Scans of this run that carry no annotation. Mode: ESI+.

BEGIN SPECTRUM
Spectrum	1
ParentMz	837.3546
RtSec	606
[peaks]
166.064; 26
171.005; 53
189.016; 26
200.107; 28
226.952; 46
228.966; 27
242.922; 39
301.142; 120
302.147; 38
303.098; 32
353.133; 27
376.258; 27
379.124; 27
413.267; 999
414.269; 313
415.268; 105
415.299; 35
416.282; 27
444.156; 26
444.261; 26
444.326; 50
445.260; 26
447.346; 140
447.395; 42
448.347; 53
451.315; 26
451.376; 267
452.381; 61
458.431; 30
560.316; 27
566.892; 38
659.439; 27
702.891; 32
770.847; 39
771.482; 57
835.537; 38
END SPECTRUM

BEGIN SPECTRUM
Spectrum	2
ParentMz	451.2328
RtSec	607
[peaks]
135.047; 32
139.082; 37
141.124; 29
147.120; 29
171.013; 28
177.109; 37
189.019; 28
199.969; 32
233.143; 38
275.276; 34
301.150; 53
302.887; 32
315.049; 34
317.905; 51
319.003; 28
323.236; 30
337.142; 29
343.917; 28
354.942; 38
369.327; 30
382.312; 33
383.303; 34
388.363; 29
390.342; 42
413.267; 999
413.319; 62
414.269; 127
419.255; 32
431.283; 29
431.358; 33
448.116; 37
448.347; 47
448.363; 57
449.190; 40
449.280; 36
449.355; 32
END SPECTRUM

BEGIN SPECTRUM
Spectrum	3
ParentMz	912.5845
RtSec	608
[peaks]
137.015; 44
158.968; 97
159.966; 39
226.956; 83
265.969; 55
267.166; 36
295.956; 46
314.283; 44
362.923; 43
379.008; 39
406.965; 39
413.267; 60
426.314; 43
439.288; 39
439.355; 41
449.367; 40
465.351; 41
470.336; 39
494.504; 41
495.563; 55
496.342; 41
515.326; 36
522.597; 999
523.306; 45
523.598; 611
524.601; 101
524.656; 37
524.843; 40
525.395; 65
525.610; 40
559.288; 38
579.427; 44
770.899; 39
909.472; 46
909.638; 73
910.633; 60
END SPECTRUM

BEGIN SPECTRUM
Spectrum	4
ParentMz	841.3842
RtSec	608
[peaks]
149.047; 109
158.969; 107
184.075; 96
215.079; 102
226.952; 469
227.181; 113
235.217; 107
247.127; 107
285.146; 100
301.141; 243
343.293; 94
366.194; 121
376.154; 107
413.268; 999
413.328; 102
414.268; 226
415.266; 98
416.251; 94
426.359; 96
430.907; 166
447.348; 328
451.379; 258
452.382; 202
455.271; 128
455.314; 162
456.289; 126
555.339; 96
557.423; 109
566.893; 145
634.886; 117
636.891; 100
702.861; 145
706.624; 130
723.423; 107
771.501; 138
838.838; 134
END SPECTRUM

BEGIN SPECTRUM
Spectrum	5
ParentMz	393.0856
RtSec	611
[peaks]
121.039; 190
123.115; 173
146.105; 181
149.024; 999
150.025; 181
150.140; 219
163.036; 198
167.035; 485
199.111; 148
201.144; 190
226.955; 215
251.049; 244
253.191; 173
276.241; 177
333.277; 303
380.854; 223
390.263; 135
391.237; 160
391.290; 211
391.355; 202
END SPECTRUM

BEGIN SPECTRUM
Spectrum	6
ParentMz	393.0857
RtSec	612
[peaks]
145.178; 224
149.025; 999
157.100; 266
167.043; 230
205.197; 242
209.112; 291
225.017; 218
226.955; 321
240.905; 242
245.050; 254
279.232; 303
280.158; 236
290.124; 242
322.867; 224
323.103; 291
325.066; 212
391.163; 230
391.267; 303
END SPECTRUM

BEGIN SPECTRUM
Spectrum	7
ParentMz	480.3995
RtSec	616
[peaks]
115.076; 545
129.984; 575
138.073; 818
138.959; 545
144.057; 757
156.917; 530
175.114; 681
177.124; 621
180.068; 560
183.063; 651
188.064; 621
192.072; 621
194.127; 681
208.054; 575
229.278; 878
311.202; 560
329.171; 636
357.155; 636
362.333; 575
375.215; 818
407.195; 545
411.249; 606
413.225; 636
436.300; 651
441.299; 651
442.298; 636
443.307; 545
445.295; 772
461.378; 575
466.379; 818
477.215; 560
477.246; 621
477.305; 999
477.350; 590
478.259; 575
478.303; 545
END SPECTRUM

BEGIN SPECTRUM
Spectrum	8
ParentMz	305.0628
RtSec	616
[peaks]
129.988; 482
149.022; 445
158.961; 469
202.891; 614
204.171; 602
219.982; 530
263.198; 794
303.101; 999
303.138; 542
END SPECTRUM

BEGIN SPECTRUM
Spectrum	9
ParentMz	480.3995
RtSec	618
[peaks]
189.124; 602
216.870; 614
242.284; 662
266.279; 445
270.321; 999
309.179; 542
326.148; 626
335.260; 494
337.150; 481
349.271; 421
373.212; 650
396.302; 445
413.253; 867
441.296; 927
442.291; 578
444.371; 518
461.248; 457
477.304; 434
478.393; 421
END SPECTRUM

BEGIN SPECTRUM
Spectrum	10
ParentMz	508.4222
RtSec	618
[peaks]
101.901; 209
170.123; 236
184.111; 280
188.099; 324
205.141; 214
216.091; 220
222.222; 225
226.954; 538
232.974; 220
243.121; 362
246.871; 209
256.263; 999
256.291; 209
257.267; 220
265.063; 231
268.215; 247
284.294; 373
284.340; 236
289.126; 242
336.803; 209
351.151; 231
354.384; 296
357.241; 401
374.216; 225
437.233; 220
439.309; 247
467.345; 214
470.332; 220
471.182; 209
484.322; 242
492.374; 209
492.546; 214
503.416; 269
505.354; 231
508.418; 220
END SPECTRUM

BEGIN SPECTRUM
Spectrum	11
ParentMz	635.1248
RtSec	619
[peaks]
158.966; 125
226.952; 335
362.926; 378
430.914; 181
432.923; 58
446.201; 62
447.220; 95
448.226; 52
459.217; 57
460.228; 161
461.233; 139
462.239; 131
473.235; 143
474.238; 80
487.242; 52
489.262; 51
490.275; 53
505.258; 60
518.247; 54
519.284; 63
533.254; 156
534.263; 90
535.270; 139
561.230; 57
561.284; 999
562.288; 517
563.299; 646
564.304; 116
565.309; 90
569.311; 151
589.286; 103
607.292; 162
608.306; 76
620.660; 65
632.250; 76
633.463; 78
END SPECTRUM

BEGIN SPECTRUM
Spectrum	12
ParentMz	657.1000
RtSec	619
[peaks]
99.136; 336
123.117; 488
125.105; 312
181.127; 408
226.950; 560
251.196; 392
315.209; 328
333.957; 408
350.276; 312
353.090; 320
380.312; 352
393.210; 360
401.254; 328
437.190; 328
439.218; 456
451.878; 432
463.358; 416
472.902; 336
515.341; 336
521.285; 328
539.238; 999
540.249; 752
555.256; 352
556.235; 336
585.276; 703
586.295; 408
587.296; 647
611.392; 416
624.473; 320
630.750; 312
637.429; 312
653.407; 464
653.663; 376
654.468; 328
655.348; 320
655.449; 368
END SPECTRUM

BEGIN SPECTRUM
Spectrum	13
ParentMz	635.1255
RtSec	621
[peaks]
158.965; 37
173.082; 38
226.953; 133
294.947; 40
362.924; 106
430.914; 128
431.186; 33
433.237; 58
446.214; 41
447.215; 38
459.215; 37
460.225; 70
461.232; 119
462.243; 39
498.906; 45
506.267; 54
517.262; 41
521.281; 31
533.254; 55
534.257; 54
535.264; 87
535.307; 42
561.288; 999
562.291; 329
563.298; 376
564.302; 146
566.894; 31
569.314; 91
589.280; 60
590.282; 36
607.287; 76
608.319; 41
633.418; 40
635.127; 33
END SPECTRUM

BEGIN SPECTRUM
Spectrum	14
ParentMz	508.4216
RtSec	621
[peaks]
107.053; 583
109.066; 465
171.116; 534
178.121; 484
218.083; 484
256.267; 474
262.101; 415
264.196; 425
270.323; 554
284.296; 395
288.924; 534
300.359; 415
307.942; 395
351.178; 514
361.179; 386
371.163; 395
371.221; 405
422.246; 455
427.290; 999
439.157; 376
463.383; 376
465.250; 534
469.298; 376
475.782; 395
505.129; 386
505.276; 455
505.322; 494
506.308; 445
506.352; 415
506.389; 386
END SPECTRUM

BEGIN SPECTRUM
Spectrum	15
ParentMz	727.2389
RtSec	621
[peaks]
109.101; 310
119.085; 356
123.081; 341
140.962; 363
176.021; 333
226.956; 386
252.878; 568
277.183; 341
281.193; 363
285.148; 333
307.227; 303
313.097; 325
317.148; 394
318.244; 348
320.869; 356
331.145; 303
334.267; 363
337.191; 310
341.307; 303
413.237; 341
435.307; 303
469.319; 295
475.322; 318
591.291; 386
600.389; 348
641.370; 409
641.409; 378
657.305; 999
657.362; 446
658.296; 378
659.309; 560
685.465; 681
693.500; 310
724.484; 318
724.543; 477
725.511; 424
END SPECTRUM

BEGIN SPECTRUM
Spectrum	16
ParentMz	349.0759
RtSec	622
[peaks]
160.131; 528
218.174; 853
233.029; 561
254.267; 460
300.086; 528
333.034; 628
336.416; 393
346.969; 393
347.080; 427
347.123; 999
347.173; 404
347.218; 572
347.254; 359
END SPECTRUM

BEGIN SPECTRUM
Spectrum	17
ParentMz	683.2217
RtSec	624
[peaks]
135.041; 500
224.026; 577
226.955; 999
228.137; 455
233.075; 522
243.950; 500
251.205; 477
253.094; 599
265.248; 555
265.270; 588
270.277; 533
270.982; 611
275.168; 510
282.281; 466
295.201; 599
300.145; 533
328.167; 488
341.218; 611
353.078; 533
380.816; 522
413.280; 566
418.202; 466
455.323; 455
465.206; 477
486.097; 533
489.314; 510
503.345; 477
545.172; 455
551.323; 500
589.268; 500
613.339; 533
637.644; 488
651.868; 533
680.571; 865
681.422; 544
681.461; 544
END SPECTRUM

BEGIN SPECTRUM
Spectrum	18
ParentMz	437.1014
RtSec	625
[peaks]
107.967; 500
151.133; 398
152.140; 367
172.015; 418
184.890; 663
195.059; 469
219.123; 377
252.876; 999
275.129; 428
300.964; 591
301.174; 459
371.153; 754
372.178; 408
394.892; 408
421.328; 387
434.165; 377
434.214; 428
434.288; 622
435.225; 398
435.286; 622
END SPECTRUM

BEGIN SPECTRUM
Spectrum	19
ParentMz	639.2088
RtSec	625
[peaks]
125.095; 868
130.158; 704
135.122; 737
150.130; 802
158.964; 655
165.063; 933
171.004; 802
173.118; 851
200.953; 720
208.073; 786
218.073; 720
259.132; 753
276.927; 655
278.144; 639
311.300; 868
326.137; 999
368.984; 655
401.942; 704
404.252; 819
424.894; 671
431.937; 639
437.881; 851
441.292; 671
509.331; 639
553.296; 966
569.305; 884
570.315; 704
574.011; 704
591.279; 900
605.478; 737
634.461; 982
636.383; 720
636.930; 950
637.364; 950
637.467; 737
637.532; 786
END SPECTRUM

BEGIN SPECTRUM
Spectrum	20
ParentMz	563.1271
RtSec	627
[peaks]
125.097; 176
158.963; 327
226.950; 345
269.313; 209
294.948; 176
362.924; 279
405.218; 180
428.926; 176
430.913; 180
433.197; 375
434.240; 231
435.250; 477
436.259; 334
447.217; 433
448.224; 220
449.223; 242
461.229; 588
462.235; 187
473.226; 250
502.419; 176
506.231; 279
507.270; 187
508.274; 250
517.253; 250
518.255; 195
520.282; 206
521.173; 180
533.242; 397
534.259; 239
535.267; 999
535.306; 690
536.299; 643
548.279; 180
561.279; 885
561.385; 345
561.596; 184
END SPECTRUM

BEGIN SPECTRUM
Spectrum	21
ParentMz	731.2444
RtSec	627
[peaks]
153.049; 187
161.096; 239
183.067; 187
207.178; 213
226.950; 543
252.877; 208
275.165; 269
292.964; 213
295.160; 217
307.169; 195
309.198; 204
315.228; 200
320.865; 261
361.203; 951
362.196; 521
375.209; 200
417.057; 222
417.259; 999
418.263; 391
428.283; 204
430.909; 243
431.931; 213
489.299; 213
498.897; 239
517.335; 217
529.333; 248
560.413; 191
561.341; 200
583.383; 195
594.941; 208
664.475; 191
726.704; 204
727.458; 621
727.976; 208
728.463; 886
729.479; 478
END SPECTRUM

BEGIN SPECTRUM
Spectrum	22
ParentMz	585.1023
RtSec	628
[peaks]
151.032; 507
189.085; 608
214.086; 565
217.113; 565
226.948; 579
233.083; 738
243.957; 797
251.179; 565
254.282; 536
260.084; 579
273.049; 579
276.089; 565
282.822; 521
293.241; 521
310.127; 652
311.980; 666
337.865; 869
362.924; 854
372.900; 593
399.261; 709
416.258; 565
426.741; 550
493.552; 565
508.558; 521
508.594; 550
512.226; 681
514.354; 536
514.860; 608
516.518; 666
520.433; 709
538.219; 883
555.412; 797
581.414; 593
582.403; 999
582.915; 681
583.393; 797
END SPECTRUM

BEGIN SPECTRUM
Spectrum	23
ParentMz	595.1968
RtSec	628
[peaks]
122.058; 296
133.084; 360
148.005; 400
158.965; 392
175.029; 312
184.897; 320
206.062; 344
207.149; 368
228.151; 304
243.115; 352
257.104; 360
265.104; 320
277.178; 296
284.300; 312
291.193; 368
296.980; 392
315.172; 288
320.871; 344
339.378; 296
349.277; 376
392.073; 296
473.235; 352
493.547; 480
516.509; 360
525.284; 583
526.279; 471
530.317; 344
530.395; 336
560.376; 312
561.271; 711
567.891; 288
592.285; 344
592.418; 464
592.546; 328
592.643; 304
593.306; 999
END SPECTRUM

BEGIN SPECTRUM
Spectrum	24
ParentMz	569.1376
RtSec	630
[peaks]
136.114; 156
158.966; 293
224.983; 150
226.953; 478
227.200; 128
237.148; 137
253.047; 128
268.182; 187
270.979; 128
282.318; 147
294.940; 225
295.947; 153
362.924; 624
369.833; 178
400.205; 134
403.157; 131
404.204; 137
430.918; 397
449.216; 128
462.343; 159
464.242; 162
471.338; 150
501.387; 197
502.354; 128
502.836; 162
528.323; 128
536.251; 147
537.293; 175
538.316; 134
539.269; 147
562.858; 156
565.305; 343
566.314; 999
566.585; 128
567.320; 178
567.393; 256
END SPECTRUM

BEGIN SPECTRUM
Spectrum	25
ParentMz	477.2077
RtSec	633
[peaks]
130.049; 371
172.116; 469
175.103; 424
184.898; 380
203.106; 318
219.914; 345
226.948; 336
242.277; 345
247.140; 610
270.996; 318
320.224; 310
338.152; 380
347.284; 362
385.256; 433
389.180; 345
429.225; 336
435.315; 345
441.259; 407
459.275; 548
474.308; 354
474.361; 451
475.107; 999
475.271; 362
475.377; 610
END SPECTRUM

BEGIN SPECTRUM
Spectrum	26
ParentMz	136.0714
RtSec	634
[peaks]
87.085; 86
96.069; 74
106.064; 300
107.075; 72
113.016; 94
120.079; 297
121.090; 999
121.963; 63
122.092; 108
124.078; 72
END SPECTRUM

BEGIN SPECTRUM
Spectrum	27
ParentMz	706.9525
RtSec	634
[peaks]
147.118; 397
149.048; 468
208.039; 611
214.112; 381
226.952; 579
228.958; 587
236.134; 381
256.193; 444
267.182; 571
281.051; 801
293.183; 444
294.952; 389
300.058; 412
300.961; 492
355.065; 809
370.207; 389
372.099; 936
373.103; 611
430.106; 420
430.917; 753
431.085; 753
431.917; 873
446.122; 674
465.462; 397
517.350; 484
603.280; 397
640.409; 500
703.310; 420
703.397; 428
703.464; 508
703.505; 555
704.315; 999
704.519; 460
704.796; 587
705.384; 389
705.428; 611
END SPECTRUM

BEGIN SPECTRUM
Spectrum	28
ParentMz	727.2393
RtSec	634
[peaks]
128.953; 190
158.963; 288
215.071; 194
226.957; 328
252.879; 217
254.879; 178
275.164; 166
283.090; 170
305.223; 194
307.155; 241
320.875; 363
322.095; 178
345.132; 170
349.259; 166
355.065; 158
365.167; 186
413.230; 162
420.879; 154
457.000; 162
461.307; 166
489.317; 245
596.340; 178
641.407; 170
656.472; 182
666.452; 162
685.434; 217
686.425; 312
687.451; 233
689.388; 209
690.868; 162
723.143; 541
724.140; 529
724.475; 194
724.684; 162
725.134; 999
725.390; 174
END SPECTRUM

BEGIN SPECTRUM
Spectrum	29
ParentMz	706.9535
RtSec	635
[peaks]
106.952; 423
208.032; 446
211.057; 415
223.070; 430
224.064; 630
225.040; 561
227.040; 369
267.000; 676
268.979; 361
285.013; 715
285.058; 430
297.091; 569
298.123; 384
337.253; 407
343.225; 554
355.070; 546
356.070; 430
357.066; 500
361.019; 477
372.102; 976
373.099; 423
374.105; 507
431.084; 999
431.908; 392
441.299; 500
445.111; 707
446.116; 523
447.118; 446
498.902; 645
572.461; 369
658.272; 415
698.482; 477
704.205; 515
704.496; 453
705.409; 500
705.428; 492
END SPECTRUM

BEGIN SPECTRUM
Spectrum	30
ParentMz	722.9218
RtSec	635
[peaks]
163.115; 415
189.090; 415
226.953; 950
241.083; 386
269.088; 395
269.241; 425
273.157; 395
291.230; 494
304.680; 405
305.178; 475
307.088; 395
310.936; 475
356.022; 425
362.931; 386
381.040; 415
421.315; 435
441.294; 999
442.307; 494
443.299; 395
449.982; 405
516.798; 445
518.944; 405
533.377; 395
569.423; 395
584.849; 435
641.360; 494
659.449; 494
663.474; 494
685.435; 851
686.436; 643
704.464; 425
706.506; 395
719.508; 613
719.954; 554
720.504; 653
720.681; 415
END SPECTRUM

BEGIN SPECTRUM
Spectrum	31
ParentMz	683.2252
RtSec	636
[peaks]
133.066; 311
133.105; 414
151.154; 341
216.925; 348
297.199; 333
301.292; 318
308.887; 303
407.289; 444
425.290; 303
429.086; 629
439.291; 318
441.288; 311
446.115; 429
452.226; 414
463.261; 341
465.234; 444
501.269; 355
503.249; 355
507.073; 370
537.235; 422
542.224; 311
544.362; 466
550.316; 407
551.339; 437
556.345; 385
575.316; 311
577.313; 318
593.280; 385
594.283; 326
608.290; 451
613.335; 999
614.391; 311
679.610; 311
681.333; 711
681.419; 548
681.477; 615
END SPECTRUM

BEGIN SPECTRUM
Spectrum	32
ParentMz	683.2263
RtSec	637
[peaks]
87.878; 119
90.977; 119
149.045; 119
158.969; 135
166.077; 114
175.954; 122
182.083; 127
226.952; 129
265.178; 197
265.259; 147
297.807; 142
300.985; 145
411.007; 116
413.274; 127
441.304; 124
447.259; 142
479.261; 155
495.303; 142
503.244; 479
515.794; 114
527.232; 116
535.184; 122
537.244; 119
549.293; 150
549.374; 119
578.853; 127
581.326; 119
593.275; 349
594.273; 132
613.341; 204
614.883; 150
617.373; 116
650.311; 171
679.493; 186
680.467; 163
681.323; 999
END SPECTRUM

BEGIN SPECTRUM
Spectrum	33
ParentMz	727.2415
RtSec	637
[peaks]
184.075; 630
184.883; 353
211.108; 392
226.956; 891
227.094; 338
247.126; 392
272.152; 346
297.178; 338
306.182; 369
311.171; 430
346.882; 338
361.165; 338
372.169; 330
433.288; 338
441.295; 661
490.372; 353
523.455; 361
525.396; 330
529.313; 361
531.367; 338
546.122; 346
551.370; 692
552.465; 353
592.801; 561
595.863; 446
638.329; 400
653.455; 407
663.512; 384
685.430; 868
686.448; 999
687.445; 330
697.491; 369
704.510; 400
723.534; 699
725.440; 745
725.550; 346
END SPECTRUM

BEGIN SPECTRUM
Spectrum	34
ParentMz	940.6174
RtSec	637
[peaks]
135.001; 39
165.019; 39
194.181; 45
216.921; 42
226.954; 207
256.307; 56
257.097; 42
259.913; 42
270.977; 61
275.174; 39
294.935; 44
303.895; 50
320.960; 42
362.935; 45
381.933; 46
419.336; 41
430.914; 55
432.241; 44
441.288; 40
441.319; 43
469.302; 42
494.563; 113
519.562; 45
520.568; 73
522.595; 999
523.603; 305
524.603; 103
525.597; 53
527.414; 39
596.392; 39
609.286; 39
673.889; 54
809.845; 59
812.603; 40
843.581; 39
844.171; 41
END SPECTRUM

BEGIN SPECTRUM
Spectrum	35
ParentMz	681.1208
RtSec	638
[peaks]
135.003; 61
221.086; 64
226.986; 67
300.290; 61
461.226; 68
465.227; 394
466.232; 74
473.100; 59
479.245; 76
480.253; 197
481.257; 86
503.245; 289
504.249; 100
505.253; 98
548.242; 57
549.288; 342
550.294; 64
565.283; 76
575.275; 208
576.266; 75
593.274; 999
594.278; 488
595.283; 126
603.262; 66
607.297; 73
608.305; 63
609.298; 60
613.344; 71
622.311; 66
635.271; 63
649.301; 137
677.401; 70
677.494; 68
678.497; 136
679.326; 57
679.442; 74
END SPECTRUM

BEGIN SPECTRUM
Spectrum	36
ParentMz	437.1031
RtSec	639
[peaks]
125.153; 575
172.111; 787
184.897; 512
195.108; 600
217.110; 725
300.970; 537
301.116; 512
305.184; 712
316.200; 575
320.861; 999
325.245; 462
344.189; 475
368.971; 650
371.160; 437
376.381; 512
396.284; 437
418.249; 475
421.319; 450
434.291; 537
435.221; 375
435.295; 549
END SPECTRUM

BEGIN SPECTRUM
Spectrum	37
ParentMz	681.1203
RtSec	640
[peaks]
135.003; 70
254.145; 73
431.918; 61
449.286; 63
452.230; 74
465.228; 290
466.238; 128
476.256; 59
480.252; 365
481.253; 77
503.242; 342
504.248; 133
507.275; 70
549.285; 458
550.288; 85
552.269; 64
572.594; 60
575.264; 87
592.265; 81
593.276; 999
594.278; 278
595.279; 76
596.276; 60
607.298; 63
608.304; 152
613.342; 122
614.343; 81
633.300; 83
639.416; 84
649.298; 321
663.442; 77
677.478; 109
678.490; 128
679.472; 72
679.544; 95
679.587; 85
END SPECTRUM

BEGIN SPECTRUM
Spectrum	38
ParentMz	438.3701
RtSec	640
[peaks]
129.989; 534
149.023; 712
175.020; 657
186.888; 479
188.964; 602
213.079; 643
214.260; 616
216.916; 534
226.881; 616
232.988; 726
251.046; 616
266.070; 602
273.058; 479
300.981; 534
315.161; 616
370.145; 520
370.206; 493
371.152; 999
375.146; 479
422.393; 739
435.026; 561
435.204; 493
435.233; 548
435.366; 493
436.355; 602
END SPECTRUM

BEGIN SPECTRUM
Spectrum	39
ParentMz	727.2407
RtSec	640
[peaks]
129.068; 446
130.076; 478
132.990; 489
161.131; 468
177.109; 500
226.947; 999
247.136; 638
251.165; 638
288.921; 478
290.999; 468
305.177; 468
307.158; 489
309.227; 510
319.222; 457
392.301; 457
408.993; 500
428.291; 574
433.321; 500
489.316; 457
501.357; 521
507.332; 478
516.178; 468
517.445; 468
531.361; 723
551.334; 500
593.434; 638
608.888; 457
655.487; 659
657.361; 552
685.433; 606
686.439; 818
695.494; 457
723.512; 457
724.422; 521
725.132; 457
725.603; 585
END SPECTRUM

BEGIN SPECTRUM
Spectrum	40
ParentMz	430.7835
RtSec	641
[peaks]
108.043; 75
109.100; 70
133.083; 57
149.024; 58
158.963; 146
177.111; 75
199.055; 67
203.109; 62
226.951; 999
227.955; 63
228.962; 81
236.974; 78
251.174; 58
270.872; 88
289.248; 60
307.181; 68
311.290; 75
345.026; 99
354.205; 58
362.924; 101
367.205; 80
371.224; 71
385.186; 81
387.251; 57
415.262; 44
429.216; 57
END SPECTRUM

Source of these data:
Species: Cyanobacteria
MS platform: maXis
Preparation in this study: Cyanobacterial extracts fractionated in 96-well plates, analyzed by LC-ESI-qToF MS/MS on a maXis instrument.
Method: LC-ESI-qToF MS/MS, maXis
Study: Cyanobacteria
